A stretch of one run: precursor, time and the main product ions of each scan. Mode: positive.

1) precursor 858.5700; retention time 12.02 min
```text
- 506.3443,292
- 517.8491,149
- 702.4741,165
- 718.3743,257
- 760.5189,146
- 761.2637,791
- 773.1233,522
- 774.1344,269
- 776.1623,152
- 796.4971,172
- 801.0341,209
- 802.4371,357
- 814.4225,237
- 822.7253,389
- 828.1117,158
- 840.6297,736
- 841.4476,199
- 858.5729,999
```

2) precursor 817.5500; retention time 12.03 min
```text
- 219.1097,113
- 576.1620,999
- 630.6313,23
- 632.2142,939
- 688.3049,131
- 800.5453,40
```

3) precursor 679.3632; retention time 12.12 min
```text
- 565.2630,24
- 567.3953,20
- 594.0226,45
- 595.4457,44
- 617.3161,23
- 618.4649,21
- 619.3953,51
- 620.4999,74
- 621.3064,999
- 622.3702,216
- 623.4347,28
- 627.1968,21
- 661.4026,235
- 662.4618,252
- 663.4385,127
```

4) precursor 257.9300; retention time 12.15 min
```text
- 97.1035,107
- 101.0757,258
- 139.0603,156
- 157.8667,169
- 167.0047,117
- 173.0865,149
- 187.1904,115
- 197.0063,153
- 197.9150,149
- 198.8514,150
- 211.2575,156
- 215.0473,383
- 216.0643,355
- 227.1997,211
- 239.2938,462
- 240.2136,547
- 241.2361,999
- 243.1198,476
```

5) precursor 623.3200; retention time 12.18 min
```text
- 147.1171,72
- 148.1206,38
- 189.1641,27
- 223.0523,20
- 239.0474,26
- 244.9978,74
- 295.1098,40
- 296.1136,27
- 321.0292,31
- 322.0322,21
- 377.0922,68
- 378.0954,66
- 433.1549,407
- 434.1578,642
- 435.1605,117
- 510.1899,24
- 566.2518,33
- 623.3178,999
```

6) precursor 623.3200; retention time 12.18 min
```text
- 279.1243,57
- 321.0342,58
- 336.1656,61
- 351.1972,60
- 352.1931,83
- 377.0754,114
- 378.0688,94
- 433.1489,659
- 434.1415,999
- 435.1325,186
- 453.1775,52
- 454.1147,96
- 509.1899,62
- 510.1741,238
- 511.2206,84
- 565.2802,67
- 566.2578,356
- 567.2280,216
```

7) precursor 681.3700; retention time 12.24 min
```text
- 199.1575,29
- 212.9241,25
- 262.1284,40
- 443.3896,43
- 518.4473,30
- 561.4585,85
- 566.2782,68
- 569.2903,29
- 596.2216,76
- 618.2876,33
- 621.2664,513
- 622.3195,999
- 625.8088,58
- 636.1048,26
- 639.4184,73
- 650.8556,82
- 663.3022,141
- 672.8945,25
```

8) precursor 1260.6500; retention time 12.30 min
```text
- 544.3319,95
- 639.5685,238
- 640.5117,58
- 762.5798,65
- 774.7900,80
- 908.4380,36
- 948.6325,137
- 950.5915,999
- 1114.1812,47
- 1137.1870,57
- 1169.1116,80
- 1174.9932,38
- 1175.8145,47
- 1198.0183,72
- 1200.6901,198
- 1241.9476,97
- 1242.7845,120
- 1251.6510,86
```

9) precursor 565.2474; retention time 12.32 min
```text
- 104.1070,999
- 159.0807,97
- 184.0737,189
- 193.0417,69
- 213.1639,80
- 215.1435,350
- 223.0524,768
- 241.0618,84
- 243.1749,72
- 271.2061,415
- 279.1148,691
- 297.1262,94
- 335.1774,197
- 377.0924,124
- 397.0600,113
- 453.1237,680
- 509.1864,995
- 565.2488,365
```

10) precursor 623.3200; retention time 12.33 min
```text
- 147.1169,49
- 148.1204,33
- 189.1642,15
- 239.0465,21
- 244.9975,55
- 279.1153,15
- 280.1176,16
- 295.1092,33
- 296.1140,22
- 321.0297,19
- 377.0911,49
- 378.0953,45
- 433.1543,296
- 434.1573,484
- 435.1596,125
- 510.1831,19
- 566.2564,18
- 623.3174,999
```

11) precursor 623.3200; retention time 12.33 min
```text
- 242.1923,62
- 271.1761,84
- 272.2100,90
- 273.2157,60
- 279.0638,45
- 280.1038,47
- 335.1708,69
- 336.1789,114
- 337.1649,94
- 433.1350,241
- 434.1238,349
- 435.1453,65
- 509.1783,50
- 510.1859,254
- 511.1521,366
- 566.2365,421
- 567.2134,999
- 623.3116,182
```

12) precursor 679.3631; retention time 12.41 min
```text
- 291.2935,66
- 292.3217,186
- 349.2670,58
- 462.9304,76
- 469.2929,64
- 491.4078,90
- 505.4050,71
- 533.4564,64
- 542.1786,54
- 593.4380,246
- 615.8481,130
- 617.9731,105
- 621.1732,144
- 623.5558,69
- 642.6072,82
- 660.8337,69
- 661.7606,999
- 662.5891,722
```

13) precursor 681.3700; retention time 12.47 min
```text
- 98.0442,41
- 98.9430,39
- 133.0863,82
- 177.1123,54
- 202.1965,44
- 250.2549,80
- 262.2531,999
- 263.2566,266
- 280.2649,87
- 438.4485,38
- 479.8077,36
- 500.4859,50
- 519.5073,38
- 557.9148,40
- 590.5058,37
- 622.3087,46
```

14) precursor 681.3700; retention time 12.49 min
```text
- 262.2302,896
- 263.2196,170
- 407.4088,152
- 500.4254,999
- 501.4544,396
- 502.5171,298
- 518.5317,507
- 519.5668,340
- 595.7420,448
- 621.4897,491
- 622.3443,461
- 623.5562,153
- 636.7027,201
- 662.8495,559
- 663.6143,445
- 664.4814,280
- 673.0499,274
- 681.3732,404
```

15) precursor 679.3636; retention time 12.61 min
```text
- 175.1013,69
- 292.3003,60
- 335.1036,47
- 343.1283,58
- 357.2172,59
- 524.3778,44
- 553.5869,79
- 558.2374,71
- 594.0292,130
- 605.4363,48
- 619.3002,97
- 620.2817,74
- 621.3839,201
- 623.1667,110
- 635.4038,56
- 660.7786,79
- 661.4749,470
- 662.5367,999
```

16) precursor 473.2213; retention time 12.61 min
```text
- 117.0101,69
- 147.0208,143
- 147.1170,44
- 165.0314,118
- 210.9931,48
- 229.0025,78
- 305.0334,53
- 305.1305,85
- 357.1472,22
- 361.0962,145
- 361.1929,999
- 387.1486,27
- 417.1589,592
- 417.2560,443
- 473.2219,509
```

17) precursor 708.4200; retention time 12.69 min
```text
- 219.1351,125
- 545.3246,178
- 588.4056,239
- 620.4765,146
- 621.2786,439
- 623.1647,999
- 645.0445,213
- 647.3652,184
- 648.2015,253
- 649.4680,254
- 650.3536,170
- 655.5811,135
- 663.3916,195
- 673.2375,149
- 678.9612,139
- 689.8430,437
- 690.6555,509
- 691.4351,596
```

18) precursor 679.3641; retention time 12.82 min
```text
- 265.2259,63
- 336.2139,72
- 353.2626,69
- 382.1983,82
- 539.5253,62
- 549.1267,62
- 581.0723,78
- 585.7517,141
- 594.5591,186
- 604.1121,74
- 612.9763,61
- 616.1909,148
- 619.1963,263
- 621.3605,114
- 623.3613,174
- 661.3149,701
- 662.3661,999
- 669.3868,88
```

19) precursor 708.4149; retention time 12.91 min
```text
- 314.9750,186
- 437.2292,571
- 610.5312,265
- 621.3120,606
- 622.6033,430
- 623.2655,999
- 624.0831,651
- 636.4767,195
- 645.3286,197
- 647.6113,203
- 648.3140,187
- 649.0576,244
- 650.2588,251
- 662.2574,179
- 665.0285,200
- 689.7153,304
- 690.7245,852
- 691.3756,564
```

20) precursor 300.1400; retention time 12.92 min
```text
- 123.9218,120
- 169.9985,122
- 173.2223,123
- 177.0548,100
- 198.0966,92
- 207.2455,82
- 213.0443,128
- 237.9376,78
- 239.2076,140
- 240.0146,113
- 240.9850,257
- 245.1311,320
- 255.3153,124
- 258.2419,91
- 265.0619,90
- 272.2162,74
- 282.2210,999
- 283.1934,755
```

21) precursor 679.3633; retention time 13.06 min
```text
- 177.0438,80
- 211.0789,57
- 353.1392,41
- 375.2048,41
- 423.1927,40
- 486.2762,40
- 535.3585,47
- 543.4091,66
- 594.0637,151
- 594.8222,62
- 619.4119,158
- 621.2790,258
- 623.3915,87
- 636.9977,39
- 661.3580,702
- 662.3518,999
- 663.9404,42
- 669.7375,59
```

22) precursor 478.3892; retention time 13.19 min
```text
- 167.9667,110
- 297.2885,136
- 342.9802,162
- 347.1569,118
- 349.1436,175
- 357.0819,118
- 391.1137,256
- 392.9004,116
- 396.8293,100
- 404.4449,106
- 405.2768,105
- 415.0067,118
- 417.9833,242
- 419.0571,356
- 419.9999,183
- 460.1785,999
- 461.2798,782
- 469.5262,130
```

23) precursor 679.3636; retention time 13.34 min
```text
- 345.2148,56
- 549.3934,86
- 559.1056,75
- 566.9553,67
- 594.1812,146
- 595.0004,117
- 604.4841,64
- 616.1958,59
- 618.6426,93
- 619.4876,171
- 621.2761,205
- 623.2904,94
- 635.5854,54
- 636.7667,106
- 643.3066,87
- 660.6769,164
- 661.5120,734
- 662.4374,999
```

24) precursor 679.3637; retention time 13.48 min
```text
- 544.0875,46
- 575.5748,42
- 581.2603,41
- 594.0717,178
- 595.0767,44
- 605.2653,63
- 618.4359,126
- 619.4137,197
- 621.3279,161
- 622.1249,47
- 623.4557,118
- 637.2106,37
- 643.0579,44
- 659.3900,56
- 660.4669,117
- 661.4099,814
- 662.4249,999
- 663.2491,73
```

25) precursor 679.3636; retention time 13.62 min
```text
- 184.1104,80
- 309.3307,61
- 335.1846,49
- 533.4413,47
- 543.3818,64
- 546.6288,54
- 591.8303,47
- 594.3245,145
- 607.6125,52
- 619.4413,169
- 621.4022,132
- 623.4622,80
- 644.4334,47
- 648.4010,79
- 652.8718,52
- 660.7440,194
- 661.5539,654
- 662.5647,999
```

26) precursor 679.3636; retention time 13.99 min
```text
- 184.0296,169
- 186.1999,47
- 291.1311,41
- 359.3097,41
- 492.9781,40
- 543.2061,72
- 593.4744,45
- 594.3237,62
- 605.4205,42
- 617.6202,39
- 618.4313,68
- 619.5208,128
- 620.4765,999
- 621.5510,64
- 623.4745,83
- 643.4071,33
- 661.4090,647
- 662.4254,821
```

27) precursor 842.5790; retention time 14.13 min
```text
- 184.1055,257
- 423.8005,217
- 502.1008,241
- 571.7662,240
- 614.5157,397
- 707.1676,194
- 719.0428,183
- 722.7111,554
- 757.3651,856
- 779.2825,320
- 782.2094,484
- 784.0297,268
- 784.6945,281
- 785.7689,299
- 796.6017,409
- 804.5519,225
- 823.8201,383
- 824.7769,999
```

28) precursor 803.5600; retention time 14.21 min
```text
- 93.8831,22
- 184.0730,76
- 209.7630,21
- 219.1745,999
- 219.9155,25
- 220.1778,819
- 221.1813,170
- 263.0318,25
- 277.0115,22
- 283.3233,22
- 295.0510,23
- 334.8643,21
- 350.1765,27
- 430.6854,20
- 458.3939,23
- 499.4173,22
- 559.2915,22
- 732.5742,21
```

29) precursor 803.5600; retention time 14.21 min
```text
- 203.0900,79
- 204.1153,59
- 219.1085,999
- 220.1470,771
- 221.1462,194
- 561.1407,39
- 562.1475,24
- 729.5211,34
- 730.4631,81
- 784.6103,41
- 785.7900,161
- 786.4705,248
```

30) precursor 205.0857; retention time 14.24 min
```text
- 144.1053,315
- 205.0878,999
```

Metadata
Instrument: LTQ Velos ETD
Sample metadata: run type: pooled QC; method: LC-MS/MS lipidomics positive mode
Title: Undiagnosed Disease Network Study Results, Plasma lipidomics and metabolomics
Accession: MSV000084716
